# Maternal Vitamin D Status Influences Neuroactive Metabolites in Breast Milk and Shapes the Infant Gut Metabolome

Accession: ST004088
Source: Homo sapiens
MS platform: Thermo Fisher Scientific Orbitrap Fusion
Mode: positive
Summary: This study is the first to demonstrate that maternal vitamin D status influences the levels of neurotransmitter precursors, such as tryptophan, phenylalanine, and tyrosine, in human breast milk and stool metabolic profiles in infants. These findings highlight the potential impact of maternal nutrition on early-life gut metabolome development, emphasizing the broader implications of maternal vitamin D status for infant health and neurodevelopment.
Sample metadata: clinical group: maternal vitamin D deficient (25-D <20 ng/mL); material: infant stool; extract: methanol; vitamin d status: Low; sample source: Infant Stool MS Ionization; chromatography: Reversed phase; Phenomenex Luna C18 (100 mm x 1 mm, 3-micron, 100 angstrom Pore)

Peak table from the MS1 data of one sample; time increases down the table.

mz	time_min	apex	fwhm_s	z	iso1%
242.0110	35.73	2.3e4	67	-	-
371.2949	35.75	2.4e4	7	-	-
138.9953	35.76	7.2e4	69	-	-
371.3483	35.76	1.6e4	8	-	-
303.8836	35.77	8.7e4	71	-	-
354.1361	35.77	5.0e4	83	-	-
130.0080	35.77	4.7e4	78	-	-
153.0110	35.77	3.7e4	63	-	-
122.9641	35.78	2.9e4	67	-	-
159.9618	35.80	6.1e4	79	-	-
143.0396	35.80	2.6e4	92	-	-
306.8918	35.81	1.8e4	88	-	-
197.9926	35.81	1.7e4	72	-	-
186.9511	35.83	1.9e4	6	-	-
129.9542	35.83	1.6e4	83	-	-
494.8110	35.85	3.3e4	57	-	-
287.8888	35.86	1.9e4	54	-	-
152.9950	35.87	7.7e4	77	-	-
167.9820	35.87	5.6e4	81	-	-
276.8966	35.87	3.0e4	59	-	-
275.8888	35.88	2.8e4	66	-	-
158.9573	35.88	2.0e4	8	-	-
227.9828	35.89	1.2e5	87	-	-
217.9566	35.89	1.9e4	15	-	-
258.8864	35.90	2.9e4	79	-	-
254.1476	35.91	3.6e4	71	-	-
155.9745	35.91	3.0e4	106	-	-
183.9885	35.92	2.6e4	69	-	-
111.9685	35.93	8.4e4	88	-	-
186.9611	35.93	2.3e4	79	-	-
126.9555	35.93	4.5e4	90	-	-
304.8914	35.94	7.0e4	71	-	-
127.9668	35.94	3.6e4	78	-	-
180.9898	35.94	2.8e4	73	-	-
135.9922	35.95	2.2e4	67	-	-
155.9936	35.96	5.9e4	75	-	-
130.4920	35.96	1.6e4	82	-	-
371.2941	35.96	3.3e4	9	-	-
170.9778	36.01	2.3e4	76	-	-
187.9596	36.03	1.3e5	95	-	-
158.9651	36.03	1.9e4	14	-	-
236.9386	36.05	6.7e4	144	-	-
145.9296	36.05	2.5e4	92	-	-
204.9668	36.06	1.2e5	121	-	-
516.2374	36.06	6.7e4	84	-	-
165.9829	36.06	4.6e4	41	-	-
488.2425	36.06	2.7e4	77	-	-
110.5218	36.06	1.9e4	7	-	-
148.9770	36.07	8.0e4	122	-	-
371.2992	36.07	6.3e4	5	1	27
186.9508	36.07	2.2e4	4	-	-
158.9574	36.07	2.1e4	15	-	-
371.3677	36.07	1.6e4	12	-	-
200.9913	36.08	1.6e4	49	-	-
130.9665	36.08	1.1e5	118	-	-
171.9930	36.08	9.2e4	100	1	5
371.2937	36.08	3.4e4	20	-	-
115.9641	36.09	1.3e5	4	-	-
371.3293	36.10	8.5e4	4	-	-
117.9347	36.11	1.7e4	83	-	-
158.9580	36.12	1.8e4	10	-	-
160.9656	36.13	1.8e4	69	-	-
115.9641	36.14	1.3e5	5	-	-
141.9833	36.14	7.8e4	5	-	-
170.9807	36.14	3.9e4	82	-	-
186.9511	36.16	1.7e4	11	-	-
141.9833	36.17	7.9e4	9	-	-
186.9601	36.19	2.3e4	4	-	-
174.9766	36.19	2.0e4	82	-	-
115.9641	36.21	1.2e5	5	-	-
371.2980	36.22	5.0e4	3	-	-
217.9566	36.23	1.9e4	20	-	-
244.9980	36.23	1.5e4	61	-	-
293.8549	36.26	4.9e4	77	-	-
158.9573	36.26	1.7e4	5	-	-
371.3289	36.27	7.7e4	13	-	-
115.9641	36.30	1.2e5	7	-	-
371.3634	36.30	1.8e4	7	-	-
232.9801	36.32	4.6e4	76	-	-
141.9833	36.33	6.8e4	27	-	-
371.3292	36.35	7.6e4	12	-	-
517.2406	36.35	2.1e4	75	-	-
217.9566	36.35	1.8e4	5	-	-
156.9907	36.39	1.1e5	36	-	-
192.9222	36.40	1.7e4	15	-	-
371.2615	36.40	1.9e4	5	-	-
372.3037	36.40	1.9e4	12	-	-
295.8519	36.42	1.6e4	68	-	-
186.9511	36.42	2.1e4	6	-	-
158.9573	36.42	2.0e4	10	-	-
372.3038	36.42	1.8e4	5	-	-
371.3644	36.44	1.6e4	18	-	-
371.2999	36.47	6.8e4	4	-	-
371.2644	36.47	1.8e4	10	-	-
217.9566	36.47	1.8e4	4	-	-
115.9641	36.49	1.2e5	7	-	-
190.9931	36.51	1.6e4	75	-	-
294.8627	36.54	4.4e4	72	-	-
158.9574	36.54	1.5e4	7	-	-
217.9567	36.56	1.7e4	18	-	-
254.9492	36.56	1.5e4	79	-	-
115.9641	36.56	1.1e5	4	-	-
176.9539	36.62	1.5e4	33	-	-
115.9641	36.63	1.1e5	11	-	-
371.3309	36.63	7.0e4	5	-	-
372.3021	36.65	1.8e4	15	-	-
201.9757	36.67	7.8e4	33	-	-
371.3340	36.67	4.2e4	5	-	-
203.9713	36.67	3.4e4	44	-	-
371.3668	36.67	1.9e4	11	-	-
199.9753	36.67	5.1e4	44	-	-
174.9534	36.71	8.8e4	72	-	-
372.3038	36.72	2.1e4	20	-	-
170.9610	36.72	2.0e4	46	-	-
312.8288	36.72	1.7e4	18	-	-
302.8001	36.73	2.6e4	10	-	-
286.8309	36.73	2.4e4	30	-	-
149.9404	36.74	3.1e4	30	-	-
304.7970	36.74	2.5e4	9	-	-
317.8287	36.74	1.7e4	11	-	-
174.9568	36.75	5.2e4	117	-	-
131.9298	36.75	3.9e4	55	-	-
284.8339	36.75	3.6e4	25	-	-
339.7916	36.75	2.0e4	7	-	-
315.8317	36.75	2.0e4	11	-	-
189.9591	36.75	1.5e4	16	-	-
337.7949	36.75	3.1e4	8	-	-
324.8527	36.75	2.4e4	14	-	-
335.7981	36.75	2.2e4	8	-	-
314.8245	36.75	1.7e4	14	-	-
371.3287	36.78	8.1e4	15	-	-
316.8209	36.78	1.6e4	9	-	-
176.9275	36.79	3.2e4	25	-	-
326.8496	36.79	1.5e4	16	-	-
371.3004	36.83	6.9e4	5	-	-
371.2628	36.85	2.0e4	9	-	-
115.9641	36.86	9.9e4	7	-	-
371.3629	36.88	1.8e4	4	-	-
369.3191	36.93	1.5e4	6	-	-
178.9597	36.97	1.6e4	14	-	-
188.9604	36.97	1.6e4	29	-	-
203.9464	36.98	2.3e4	10	-	-
371.3004	36.99	7.0e4	4	-	-
176.9593	36.99	2.5e4	12	-	-
320.8738	37.00	3.9e4	11	-	-
158.9488	37.01	3.3e4	12	-	-
275.8888	37.02	4.9e4	12	-	-
175.9515	37.03	1.9e4	10	-	-
371.3628	37.03	1.7e4	4	-	-
203.9712	37.05	7.9e4	16	-	-
371.3006	37.08	7.2e4	6	-	-
141.9833	37.08	4.3e4	7	-	-
371.3663	37.16	1.9e4	9	-	-
141.9833	37.18	4.0e4	2	-	-
371.3402	37.18	2.0e4	14	-	-
115.9641	37.20	1.0e5	24	-	-
141.9833	37.24	4.4e4	4	-	-
371.3315	37.27	5.6e4	5	-	-
371.3002	37.29	6.7e4	2	-	-
371.3686	37.29	1.6e4	5	-	-
371.2300	37.31	1.5e4	8	-	-
371.2631	37.32	1.6e4	13	-	-
165.9829	37.33	2.0e4	17	-	-
371.3005	37.34	7.3e4	10	1	27
371.3287	37.38	8.3e4	19	-	-
115.9641	37.41	1.0e5	18	-	-
129.0546	37.55	1.4e5	4	-	-
371.3005	37.58	7.3e4	9	-	-
371.3432	37.60	2.0e4	8	-	-
165.9829	37.64	1.6e4	35	-	-
115.9641	37.68	1.0e5	10	-	-
183.9885	37.71	1.6e4	37	-	-
115.9641	37.77	1.0e5	43	-	-
371.3006	37.78	6.5e4	18	1	26
371.3439	37.87	1.8e4	6	-	-
372.3039	37.93	1.9e4	6	-	-
371.2634	37.94	1.7e4	20	-	-
372.3036	37.95	1.8e4	8	-	-
371.3684	38.06	1.6e4	10	-	-
371.3006	38.11	6.2e4	6	1	28
371.3309	38.12	6.2e4	3	-	-
371.3004	38.21	5.7e4	7	-	-
371.3366	38.23	3.0e4	6	-	-
129.0546	38.23	1.3e5	6	-	-
129.0546	38.30	1.3e5	5	-	-
129.0546	38.39	1.3e5	3	-	-
371.3656	38.39	1.6e4	8	-	-
371.3007	38.41	6.5e4	10	-	-
129.0546	38.45	1.3e5	6	-	-
181.9883	38.45	1.6e4	93	-	-
371.2631	38.49	1.8e4	9	-	-
372.3041	38.53	2.1e4	19	-	-
371.2612	38.56	1.7e4	5	-	-
371.3006	38.64	7.6e4	9	1	23
115.9641	38.73	9.7e4	36	-	-
129.0546	38.75	1.3e5	7	-	-
371.3312	38.77	6.7e4	2	-	-
372.3037	38.78	1.7e4	5	-	-
371.2966	38.85	2.8e4	5	-	-
371.3005	38.88	6.1e4	5	1	27
171.1016	38.99	1.6e4	10	-	-
129.0546	39.01	1.3e5	6	-	-
371.3647	39.05	1.6e4	3	-	-
371.3006	39.07	6.2e4	10	-	-
129.0546	39.10	1.3e5	8	-	-
371.3006	39.24	6.8e4	23	1	26
371.3440	39.40	1.7e4	10	-	-
371.3289	39.41	6.9e4	5	-	-
